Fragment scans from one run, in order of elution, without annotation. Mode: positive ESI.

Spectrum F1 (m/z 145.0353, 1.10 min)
strong (>30%): 122.0193
medium (5-30%): 84.9598 121.9660 97.0078 104.0088
weak (<5%): 126.9556

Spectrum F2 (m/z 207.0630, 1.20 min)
strong (>30%): 203.9387 185.9284 149.0599
medium (5-30%): 184.9694 191.0688 163.0877

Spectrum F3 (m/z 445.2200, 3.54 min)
strong (>30%): 445.2216
medium (5-30%): 435.3227 254.8813 428.0690 417.7007 117.0691 84.0812 100.1110

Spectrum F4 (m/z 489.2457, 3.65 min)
strong (>30%): 489.2500
medium (5-30%): 86.0967 146.8982 202.7881 97.8661 70.0654 62.0762 62.0134 82.0465

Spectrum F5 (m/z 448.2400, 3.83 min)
strong (>30%): 448.2388
medium (5-30%): 355.2783 133.0651 93.0697 137.0595 266.1360 94.0459 73.0359

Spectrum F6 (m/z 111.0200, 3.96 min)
strong (>30%): 88.0043 97.0096
medium (5-30%): 89.0020 70.9421 87.0042 70.9581 55.0547 98.0073 69.9343 88.9524

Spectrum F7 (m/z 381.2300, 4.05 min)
strong (>30%): 381.2269
weak (<5%): 168.8802 315.2534 240.8192 59.9318

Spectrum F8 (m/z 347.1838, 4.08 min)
strong (>30%): 347.1833
medium (5-30%): 329.1739 136.0618 147.0810 319.0577
weak (<5%): 59.9278

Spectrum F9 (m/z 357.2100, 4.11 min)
strong (>30%): 357.2059 109.0648 119.0857 93.0702 131.0852
medium (5-30%): 149.0958 167.0851 89.9911 79.0545 80.0494

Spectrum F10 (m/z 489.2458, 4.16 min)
strong (>30%): 489.2467 369.1949
medium (5-30%): 387.2059 269.1061 351.1826 333.1738 443.2310 229.0756
weak (<5%): 251.0953 370.1995

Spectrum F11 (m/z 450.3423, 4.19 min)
strong (>30%): 269.1740 229.1434 398.4789 340.1834 339.3995 71.9321

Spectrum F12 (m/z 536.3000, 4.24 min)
strong (>30%): 184.0733 104.1070
medium (5-30%): 86.0966 329.2424

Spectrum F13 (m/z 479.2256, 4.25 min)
strong (>30%): 479.2218
medium (5-30%): 126.0219 337.2518 462.2686 351.1415
weak (<5%): 227.1430 335.1467 107.0861 208.0648 300.8771

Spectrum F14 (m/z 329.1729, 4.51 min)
strong (>30%): 329.1732
medium (5-30%): 297.1223 255.1125 123.9531 171.0812 70.9141

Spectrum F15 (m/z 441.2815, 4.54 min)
strong (>30%): 441.2859
weak (<5%): 406.7062 321.3906 99.0797 92.9388 50.9455 71.0950

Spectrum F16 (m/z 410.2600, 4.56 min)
strong (>30%): 410.2605 129.0550
medium (5-30%): 317.2088 109.0652 140.8164 95.0493 184.0723 305.2716 67.0546 75.0435

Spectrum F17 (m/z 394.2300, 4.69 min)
strong (>30%): 394.2263
medium (5-30%): 227.8684 161.1330 81.0698 79.0547

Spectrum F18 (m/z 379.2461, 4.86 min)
strong (>30%): 379.2500
medium (5-30%): 284.7924 107.0483 67.0548 91.9088 352.9955 184.0749 64.9175

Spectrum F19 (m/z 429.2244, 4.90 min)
strong (>30%): 429.2246
weak (<5%): 184.0727 410.2866 107.0854 391.3258 194.9050 159.0733 281.8745 121.9219

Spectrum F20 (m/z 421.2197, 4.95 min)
strong (>30%): 421.2149
medium (5-30%): 129.0547 230.0567 107.0490 184.0729 207.1570 116.0556 59.0027 62.0731

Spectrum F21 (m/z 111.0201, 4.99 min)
strong (>30%): 88.0043 97.0096
medium (5-30%): 89.0020 87.0042 70.9421 98.0073 70.9581
weak (<5%): 78.9991 69.9344 77.9989

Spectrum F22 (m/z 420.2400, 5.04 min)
strong (>30%): 420.2441
medium (5-30%): 271.1149 184.0723

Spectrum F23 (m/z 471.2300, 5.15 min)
strong (>30%): 471.2369
medium (5-30%): 351.1856 184.0732 333.1741 257.0031
weak (<5%): 369.1974 199.8811 53.9092

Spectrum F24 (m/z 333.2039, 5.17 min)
strong (>30%): 333.2040
medium (5-30%): 185.1324 315.2310 117.0695 93.0697 57.0340 147.1172 91.0540 109.0649 105.0693

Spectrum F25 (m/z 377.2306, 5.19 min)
strong (>30%): 377.2307
medium (5-30%): 67.0545 184.0723 133.1013 105.0698 131.0857 181.1481 119.0860 79.0547 95.0857

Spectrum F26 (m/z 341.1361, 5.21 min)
strong (>30%): 341.1372
medium (5-30%): 95.0855 323.2015 81.0700 184.0735 91.0541 314.9137
weak (<5%): 147.1166 131.0860 93.0697

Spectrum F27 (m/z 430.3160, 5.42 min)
strong (>30%): 293.2110 91.0544 184.0735
medium (5-30%): 367.2468 275.1994 387.3848 415.1622 241.7266 190.8737 113.9156

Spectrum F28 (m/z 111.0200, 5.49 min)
strong (>30%): 88.0043 97.0095
medium (5-30%): 89.0019 87.0041 98.0072 70.9421
weak (<5%): 70.9582 77.9989 78.9990 88.9524

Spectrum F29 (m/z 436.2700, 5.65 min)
strong (>30%): 436.2741
medium (5-30%): 184.0733 169.0260 131.0847 268.8579 112.9995 167.0159
weak (<5%): 172.0643 76.0520 62.0246

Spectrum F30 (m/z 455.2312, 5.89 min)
strong (>30%): 335.1890 317.1786 282.2788
medium (5-30%): 353.2008 283.2815 393.2384 155.0103 184.0733 409.2267 336.1922

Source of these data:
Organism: Mus musculus
Instrument: Q Exactive
Preparation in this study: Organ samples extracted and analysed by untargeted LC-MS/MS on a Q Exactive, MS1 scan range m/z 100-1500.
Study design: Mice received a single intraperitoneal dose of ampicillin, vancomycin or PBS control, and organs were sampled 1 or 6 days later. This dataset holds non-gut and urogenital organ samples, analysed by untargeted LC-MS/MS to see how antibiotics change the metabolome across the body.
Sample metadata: material: heart; sex: female
Data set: ABX 3D Mouse Plates 22-28
